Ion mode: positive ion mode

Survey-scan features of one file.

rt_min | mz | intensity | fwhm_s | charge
6.83 | 633.262 | 1.7e2 | 4 | 1
6.84 | 633.255 | 1.6e2 | 4 | 1
6.85 | 140.998 | 7.4e1 | 8 | -
6.85 | 209.119 | 7.1e1 | 4 | -
6.85 | 735.299 | 5.2e1 | 11 | -
6.85 | 135.082 | 4.8e1 | 4 | -
6.86 | 736.304 | 5.9e1 | 9 | -
6.87 | 304.982 | 7.0e1 | 4 | -
6.87 | 149.936 | 6.5e1 | 4 | -
6.87 | 149.024 | 4.1e1 | 33 | -
6.88 | 449.100 | 7.9e1 | 3 | -
6.88 | 617.293 | 5.1e1 | 4 | -
6.89 | 158.962 | 8.7e1 | 11 | -
6.91 | 130.068 | 4.1e1 | 3 | -
6.93 | 113.967 | 5.7e1 | 4 | -
6.93 | 186.981 | 7.9e1 | 11 | -
6.99 | 140.999 | 6.3e1 | 2 | -
6.99 | 177.055 | 5.1e1 | 16 | -
7.04 | 345.262 | 4.5e1 | 5 | -
7.04 | 579.161 | 5.2e1 | 5 | -
7.05 | 579.170 | 4.9e1 | 6 | -
7.09 | 164.045 | 5.8e1 | 3 | -
7.11 | 615.285 | 2.0e2 | 5 | 1
7.15 | 186.979 | 7.4e1 | 5 | -
7.15 | 114.959 | 4.9e1 | 16 | -
7.17 | 647.278 | 4.1e1 | 7 | -
7.18 | 178.991 | 5.9e1 | 42 | -
7.19 | 182.963 | 6.4e1 | 107 | -
7.20 | 139.989 | 8.3e1 | 35 | -
7.21 | 140.994 | 9.0e1 | 23 | -
7.22 | 135.081 | 8.3e1 | 4 | -
7.22 | 186.977 | 8.1e1 | 7 | -
7.23 | 209.117 | 9.2e1 | 4 | -
7.26 | 139.988 | 7.3e1 | 23 | -
7.26 | 100.960 | 4.1e1 | 40 | -
7.29 | 114.961 | 4.3e1 | 8 | -
7.31 | 226.181 | 8.5e1 | 5 | -
7.31 | 119.959 | 4.5e1 | 28 | -
7.31 | 141.959 | 5.7e1 | 44 | -
7.31 | 177.056 | 4.3e1 | 12 | -
7.32 | 364.017 | 4.5e1 | 5 | -
7.33 | 322.992 | 1.2e2 | 5 | -
7.33 | 262.970 | 4.5e1 | 4 | -
7.34 | 435.115 | 1.5e2 | 4 | -
7.34 | 437.112 | 5.8e1 | 5 | -
7.34 | 142.992 | 5.1e1 | 20 | -
7.34 | 324.989 | 4.7e1 | 6 | -
7.37 | 186.978 | 7.7e1 | 7 | -
7.43 | 140.953 | 1.0e2 | 109 | -
7.43 | 140.990 | 9.6e1 | 5 | -
7.48 | 221.176 | 2.2e2 | 5 | 1
7.48 | 137.965 | 8.5e1 | 118 | -
7.48 | 662.255 | 4.3e1 | 7 | -
7.49 | 661.262 | 9.5e1 | 6 | -
7.51 | 286.958 | 5.6e1 | 4 | -
7.52 | 860.327 | 5.8e1 | 4 | -
7.52 | 284.961 | 5.7e1 | 5 | -
7.53 | 571.260 | 7.4e1 | 7 | 1
7.54 | 178.990 | 5.4e1 | 8 | -
7.54 | 860.314 | 5.1e1 | 11 | -
7.55 | 186.982 | 9.0e1 | 12 | -
7.59 | 149.023 | 4.1e1 | 18 | -
7.60 | 227.125 | 5.6e1 | 5 | -
7.61 | 879.335 | 1.3e2 | 8 | 1
7.62 | 863.338 | 6.1e1 | 8 | -
7.64 | 142.989 | 4.9e1 | 8 | -
7.65 | 178.992 | 5.5e1 | 8 | -
7.69 | 140.993 | 9.7e1 | 12 | -
7.69 | 313.198 | 4.3e1 | 4 | -
7.78 | 186.980 | 7.7e1 | 12 | -
7.78 | 182.962 | 6.5e1 | 9 | -
7.78 | 178.991 | 5.2e1 | 25 | -
7.84 | 141.956 | 4.2e1 | 3 | -
7.85 | 139.989 | 8.0e1 | 143 | -
7.86 | 114.959 | 5.2e1 | 37 | -
7.86 | 142.989 | 4.7e1 | 8 | -
7.86 | 815.318 | 4.3e1 | 7 | -
7.87 | 154.967 | 6.7e1 | 41 | -
7.92 | 141.958 | 5.1e1 | 5 | -
7.93 | 140.997 | 8.8e1 | 7 | -
8.01 | 521.121 | 8.0e1 | 9 | -
8.02 | 408.990 | 6.4e1 | 10 | -
8.02 | 523.117 | 4.1e1 | 6 | -
8.06 | 186.979 | 7.7e1 | 11 | -
8.06 | 140.997 | 6.6e1 | 4 | -
8.07 | 100.959 | 4.3e1 | 31 | -
8.15 | 114.960 | 4.5e1 | 23 | -
8.16 | 140.994 | 8.8e1 | 5 | -
8.17 | 142.991 | 4.7e1 | 23 | -
8.18 | 111.520 | 4.2e1 | 4 | -
8.19 | 154.968 | 6.7e1 | 11 | -
8.19 | 149.024 | 4.7e1 | 17 | -
8.20 | 228.195 | 7.4e1 | 9 | -
8.24 | 101.010 | 9.5e1 | 463 | -
8.24 | 186.980 | 6.8e1 | 7 | -
8.24 | 661.255 | 4.2e1 | 6 | -
8.27 | 944.356 | 7.2e1 | 16 | 1
8.27 | 637.275 | 7.1e1 | 5 | -
8.28 | 181.122 | 1.8e2 | 9 | -
8.29 | 336.022 | 9.5e1 | 4 | -
